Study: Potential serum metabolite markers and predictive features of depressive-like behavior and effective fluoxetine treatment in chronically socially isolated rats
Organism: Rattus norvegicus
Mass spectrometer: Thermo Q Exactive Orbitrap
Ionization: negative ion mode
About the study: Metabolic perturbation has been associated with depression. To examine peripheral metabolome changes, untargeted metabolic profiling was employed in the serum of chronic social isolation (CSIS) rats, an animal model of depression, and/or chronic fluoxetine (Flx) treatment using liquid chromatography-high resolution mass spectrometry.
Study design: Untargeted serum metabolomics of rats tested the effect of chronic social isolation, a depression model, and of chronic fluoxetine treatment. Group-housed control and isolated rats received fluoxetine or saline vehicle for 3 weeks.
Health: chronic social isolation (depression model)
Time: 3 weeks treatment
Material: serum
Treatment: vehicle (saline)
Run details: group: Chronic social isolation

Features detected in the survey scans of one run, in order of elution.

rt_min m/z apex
1.79 116.0367 1.3e5
1.79 134.9770 1.2e5
1.79 293.1061 1.2e5
1.79 88.0127 6.2e4
1.84 337.0389 2.8e5
1.84 324.0004 2.4e5
1.84 101.0255 1.4e5
1.84 216.0880 1.1e5
1.89 188.0030 1.9e5
1.89 174.0779 1.7e5
1.95 161.0466 4.5e5
1.95 191.0028 2.4e5
1.95 279.0001 1.9e5
1.95 100.9346 1.9e5
1.95 197.8085 1.6e5
1.95 125.0369 1.5e5
1.95 195.8116 1.4e5
1.95 159.0308 1.2e5
1.95 275.0232 1.0e5
1.95 289.0386 8.9e4
1.95 115.9221 8.4e4
1.95 199.8056 8.2e4
1.95 248.0962 7.9e4
1.95 264.9658 7.6e4
1.95 243.9681 5.9e4
1.95 263.0053 4.6e4
2.00 231.0335 5.3e5
2.00 177.0235 3.4e5
2.00 152.9873 3.0e5
2.00 89.0480 2.9e5
2.00 274.0389 2.7e5
2.00 258.0443 2.4e5
2.00 247.0282 2.4e5
2.00 243.0332 2.3e5
2.00 191.9980 1.4e5
2.00 273.0439 1.1e5
2.00 293.0159 1.0e5
2.00 373.1319 9.5e4
2.00 160.8431 7.4e4
2.00 162.8402 6.6e4
2.05 99.0097 5.6e5
2.05 236.0964 1.7e5
2.05 173.0827 7.5e4
2.05 280.9202 6.4e4
2.05 231.9320 6.4e4
2.05 175.0256 4.9e4
2.05 233.1546 3.6e4
2.05 197.0131 3.3e4
2.05 857.5197 3.0e4
2.11 260.0597 7.9e4
2.11 240.9814 4.7e4
2.16 250.0720 3.7e5
2.16 153.0204 2.4e5
2.16 249.0881 2.2e5
2.16 89.0029 2.1e5
2.16 173.0270 1.3e5
2.16 653.3020 3.9e4
2.16 277.1290 3.3e4
2.16 304.0496 2.7e4
2.21 190.0364 3.2e5
2.21 74.0249 2.1e5
2.21 216.9815 1.4e5
2.21 361.1501 6.7e4
2.21 162.0240 6.5e4
2.21 158.9020 5.5e4
2.21 187.0619 4.6e4
2.21 146.9671 4.3e4
2.21 341.0334 3.9e4
2.27 96.9610 2.9e5
2.27 144.0313 9.9e4
2.27 333.1556 5.8e4
2.27 248.0602 5.2e4
2.27 149.0253 3.9e4
2.27 183.8490 1.5e4
2.32 171.0131 2.1e5
2.32 99.0461 6.4e4
2.32 248.0236 4.7e4
2.32 367.0127 3.3e4
2.32 293.0237 3.3e4
2.38 204.0881 8.2e4
2.38 190.0517 4.0e4
2.38 218.1039 3.3e4
2.38 201.0389 3.0e4
2.38 307.0562 2.5e4
2.43 135.0465 5.3e5
2.43 251.0596 5.0e5
2.43 238.9693 4.2e5
2.43 311.0231 3.2e5
2.43 276.0183 2.4e5
2.43 349.0023 2.3e5
2.43 119.0515 1.5e5
2.43 491.2285 1.2e5
2.43 209.0672 7.7e4
2.43 136.8928 6.7e4
2.43 239.0598 5.7e4
2.43 138.0319 3.4e4
2.43 115.0220 3.0e4
2.43 220.9767 2.6e4
2.43 114.0210 2.3e4
2.49 215.1044 2.5e5
